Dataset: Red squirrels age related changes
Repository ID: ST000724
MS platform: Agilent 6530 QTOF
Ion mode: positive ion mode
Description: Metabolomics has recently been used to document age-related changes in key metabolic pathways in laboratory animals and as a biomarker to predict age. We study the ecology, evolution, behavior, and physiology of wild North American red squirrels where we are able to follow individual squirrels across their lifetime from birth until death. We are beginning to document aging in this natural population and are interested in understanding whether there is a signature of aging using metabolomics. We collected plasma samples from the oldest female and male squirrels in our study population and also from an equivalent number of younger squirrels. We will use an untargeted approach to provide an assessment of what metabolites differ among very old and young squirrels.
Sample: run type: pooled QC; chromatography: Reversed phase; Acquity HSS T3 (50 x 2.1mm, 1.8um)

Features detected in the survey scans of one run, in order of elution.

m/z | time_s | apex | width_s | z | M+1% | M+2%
468.388 | 1345 | 2.5e3 | 3 | - | - | -
805.006 | 1345 | 1.3e4 | 4 | 2 | 85 | -
549.316 | 1345 | 9.5e3 | 2 | 2 | 47 | -
809.986 | 1345 | 5.4e3 | 4 | 2 | 73 | -
804.000 | 1345 | 3.0e3 | 5 | - | - | -
809.485 | 1345 | 3.0e3 | 5 | - | - | -
810.987 | 1346 | 1.4e4 | 4 | 2 | 83 | -
354.409 | 1346 | 1.3e4 | 3 | 1 | 28 | -
517.373 | 1346 | 6.2e3 | 3 | - | - | -
561.391 | 1346 | 5.8e3 | 3 | - | - | -
548.811 | 1346 | 5.2e3 | 5 | - | - | -
551.813 | 1347 | 7.7e3 | 5 | - | - | -
780.981 | 1347 | 6.2e3 | 5 | 1 | 52 | 17
605.423 | 1347 | 4.9e3 | 3 | - | - | -
290.640 | 1347 | 1.1e4 | 6 | 2 | 31 | -
520.806 | 1347 | 9.6e3 | 3 | - | - | -
290.144 | 1347 | 8.3e3 | 6 | - | - | -
959.610 | 1347 | 5.8e3 | 3 | 1 | 59 | -
521.325 | 1347 | 4.6e3 | 2 | - | - | -
649.448 | 1347 | 4.0e3 | 4 | - | - | -
530.792 | 1347 | 2.6e3 | 5 | - | - | -
606.309 | 1348 | 5.5e3 | 7 | 1 | 47 | 18
281.657 | 1348 | 4.3e3 | 7 | - | - | -
529.799 | 1348 | 4.2e3 | 4 | 2 | 91 | -
288.141 | 1348 | 4.0e3 | 6 | - | - | -
693.473 | 1348 | 2.8e3 | 3 | 1 | 44 | -
796.003 | 1348 | 2.7e3 | 5 | 2 | 85 | -
427.340 | 1348 | 2.5e3 | 3 | - | - | -
989.658 | 1348 | 2.5e3 | 3 | 1 | 72 | 38
272.666 | 1348 | 2.4e3 | 5 | - | - | -
259.632 | 1348 | 9.1e3 | 3 | - | - | -
536.358 | 1348 | 5.9e3 | 5 | - | - | -
617.278 | 1348 | 4.4e3 | 7 | - | - | -
970.665 | 1348 | 4.2e3 | 4 | 1 | 59 | 28
578.280 | 1348 | 2.8e3 | 5 | - | - | -
513.359 | 1349 | 1.4e4 | 5 | - | - | -
455.351 | 1349 | 6.2e3 | 3 | 1 | 33 | -
560.313 | 1349 | 4.5e3 | 8 | - | - | -
267.647 | 1349 | 3.3e3 | 7 | - | - | -
449.326 | 1349 | 3.8e3 | 3 | - | - | -
558.352 | 1349 | 3.6e3 | 3 | - | - | -
267.644 | 1349 | 3.2e3 | 3 | - | - | -
308.191 | 1350 | 1.5e4 | 3 | - | - | -
503.325 | 1350 | 6.2e3 | 2 | - | - | -
321.241 | 1350 | 6.1e3 | 3 | - | - | -
305.241 | 1350 | 6.0e3 | 6 | - | - | -
612.324 | 1350 | 4.9e3 | 3 | 1 | 39 | -
602.292 | 1350 | 4.7e3 | 3 | - | - | -
329.243 | 1350 | 4.1e3 | 4 | - | - | -
674.418 | 1350 | 3.8e3 | 4 | 1 | 66 | -
365.189 | 1350 | 3.4e3 | 3 | - | - | -
575.397 | 1350 | 2.9e3 | 6 | - | - | -
788.507 | 1350 | 2.7e3 | 3 | - | - | -
652.421 | 1350 | 2.4e3 | 3 | - | - | -
267.163 | 1350 | 1.1e4 | 3 | - | - | -
326.164 | 1350 | 8.9e3 | 3 | - | - | -
104.107 | 1350 | 5.7e3 | 9 | - | - | -
305.662 | 1350 | 5.3e3 | 3 | - | - | -
311.255 | 1350 | 4.5e3 | 4 | - | - | -
324.164 | 1350 | 3.7e3 | 3 | - | - | -
313.173 | 1350 | 3.4e3 | 4 | - | - | -
154.598 | 1350 | 3.3e3 | 3 | - | - | -
585.374 | 1350 | 3.3e3 | 4 | - | - | -
335.256 | 1350 | 2.6e3 | 4 | - | - | -
371.187 | 1350 | 2.5e3 | 3 | - | - | -
535.333 | 1351 | 1.3e4 | 5 | 2 | 48 | -
438.299 | 1351 | 1.1e4 | 3 | - | - | -
401.268 | 1351 | 5.1e3 | 4 | - | - | -
388.760 | 1351 | 5.1e3 | 3 | 2 | 42 | -
460.283 | 1351 | 3.4e3 | 3 | - | - | -
457.790 | 1351 | 3.0e3 | 3 | - | - | -
794.495 | 1351 | 2.8e3 | 6 | 1 | 72 | -
372.311 | 1351 | 1.3e4 | 3 | 1 | 25 | -
283.641 | 1351 | 1.1e4 | 4 | 2 | 35 | -
538.317 | 1351 | 1.0e4 | 2 | 2 | 63 | -
263.237 | 1351 | 9.5e3 | 3 | 1 | 24 | -
600.325 | 1351 | 6.0e3 | 3 | - | - | -
284.639 | 1351 | 5.0e3 | 4 | - | - | -
590.298 | 1351 | 4.7e3 | 2 | 1 | 49 | -
540.316 | 1351 | 4.5e3 | 4 | 2 | 60 | -
282.643 | 1351 | 4.1e3 | 3 | 2 | 42 | -
787.006 | 1351 | 3.7e3 | 2 | 2 | 85 | -
792.994 | 1351 | 3.7e3 | 2 | 2 | 87 | -
305.156 | 1351 | 3.5e3 | 3 | - | - | -
789.996 | 1351 | 3.2e3 | 3 | - | - | -
537.334 | 1351 | 2.9e3 | 3 | - | - | -
536.822 | 1351 | 2.5e3 | 3 | - | - | -
365.266 | 1352 | 1.2e4 | 3 | 1 | 25 | -
451.793 | 1352 | 1.1e4 | 3 | 2 | 58 | -
197.119 | 1352 | 9.9e3 | 3 | 2 | 27 | -
304.155 | 1352 | 7.5e3 | 4 | 2 | 39 | -
605.280 | 1352 | 4.7e3 | 3 | - | - | -
460.782 | 1352 | 4.2e3 | 3 | - | - | -
339.290 | 1352 | 2.7e3 | 3 | - | - | -
461.779 | 1352 | 2.7e3 | 2 | - | - | -
251.200 | 1352 | 2.5e3 | 4 | - | - | -
256.264 | 1352 | 1.3e4 | 3 | - | - | -
490.293 | 1352 | 5.2e3 | 3 | - | - | -
182.977 | 1352 | 2.5e3 | 6 | - | - | -
369.347 | 1353 | 7.1e3 | 3 | - | - | -
